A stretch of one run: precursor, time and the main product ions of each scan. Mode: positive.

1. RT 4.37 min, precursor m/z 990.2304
++++ (above 50% of base peak): [215.137]
+++ (20-50%): [378.202]
++ (5-20%): [136.073,216.143,390.226,425.746,426.254,482.289,539.342,780.948]

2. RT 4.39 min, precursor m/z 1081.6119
++++ (above 50% of base peak): [425.748,426.242,482.291]
+++ (20-50%): [169.132,390.229,482.793,538.833,572.328,572.831,784.945]

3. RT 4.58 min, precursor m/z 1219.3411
++++ (above 50% of base peak): [381.248,409.245,522.330,1143.653]
+++ (20-50%): [86.096,426.235,572.329,784.941,785.444,862.478]

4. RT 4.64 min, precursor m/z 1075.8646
++++ (above 50% of base peak): [215.138]
+++ (20-50%): [378.205]
++ (5-20%): [136.076,211.143,213.159,216.143,310.207,453.241,552.317,682.370]

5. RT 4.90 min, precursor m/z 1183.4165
++++ (above 50% of base peak): [438.234]
+++ (20-50%): [226.117,439.235]
++ (5-20%): [323.169,339.203,341.181,436.256,440.243,624.375,1059.624]

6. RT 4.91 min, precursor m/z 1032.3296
++++ (above 50% of base peak): [226.118,458.263]
+++ (20-50%): [436.257,459.267]
++ (5-20%): [183.150,227.117,327.167,437.264,893.502,894.522]

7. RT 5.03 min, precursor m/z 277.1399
++++ (above 50% of base peak): [201.046]
+++ (20-50%): [219.055]
++ (5-20%): [173.052,202.050]
+ (below 5%): [154.078,183.037,201.004,220.059,277.142]

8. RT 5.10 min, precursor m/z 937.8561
++++ (above 50% of base peak): [187.107]
+++ (20-50%): [410.240]
++ (5-20%): [120.079,183.148,199.180,227.174,282.180,340.161,453.247,566.327]

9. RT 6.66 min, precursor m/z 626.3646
++++ (above 50% of base peak): [623.032]
+++ (20-50%): [339.290,624.034]
++ (5-20%): [136.076,172.094,234.051,478.994,541.011,572.336,622.025]

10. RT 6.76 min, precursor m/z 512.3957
++++ (above 50% of base peak): [312.290]
+++ (20-50%): [255.232,313.293,512.395]
++ (5-20%): [102.090,123.115,256.238]
+ (below 5%): [312.235]

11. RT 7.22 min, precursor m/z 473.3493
++++ (above 50% of base peak): [217.126,322.226]
+++ (20-50%): [112.028,223.048,285.174,303.185,322.729,359.211,377.217]
++ (5-20%): [149.012]

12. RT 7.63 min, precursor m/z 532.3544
++++ (above 50% of base peak): [375.171,431.235]
+++ (20-50%): [319.108,376.176,432.236,487.296]
++ (5-20%): [263.050,337.208,488.300]
+ (below 5%): [320.104]

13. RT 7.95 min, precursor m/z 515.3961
++++ (above 50% of base peak): [350.258,350.759]
+++ (20-50%): [223.049,231.142,313.205,331.217,387.244]
++ (5-20%): [112.029,240.147,351.259]

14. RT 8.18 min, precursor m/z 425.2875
++++ (above 50% of base peak): [425.287]
++ (5-20%): [365.104]
+ (below 5%): [366.112]

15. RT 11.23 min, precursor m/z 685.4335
++++ (above 50% of base peak): [685.437]

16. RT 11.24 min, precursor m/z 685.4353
++++ (above 50% of base peak): [685.436]

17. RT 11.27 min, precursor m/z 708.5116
++++ (above 50% of base peak): [495.266,551.330,607.390,663.454]
+++ (20-50%): [552.331,608.396,664.457]
++ (5-20%): [439.202,496.273,608.338]

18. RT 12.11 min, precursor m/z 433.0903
++++ (above 50% of base peak): [365.106]
++ (5-20%): [90.976,158.964,184.893,226.952,366.108]
+ (below 5%): [367.112]

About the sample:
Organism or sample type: Homo sapiens
Mass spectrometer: maXis
Study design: Human breast milk from mothers of late preterm infants was profiled by untargeted metabolomics.
Preparation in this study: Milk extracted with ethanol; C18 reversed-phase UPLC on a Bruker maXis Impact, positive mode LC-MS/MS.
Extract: ethanol
Material: breast milk
Method: C18 RP-UPLC, positive mode, Bruker maXis Impact
Clinical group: healthy
Tags: SEED, untargeted metabolomics, human breast milk
Accession: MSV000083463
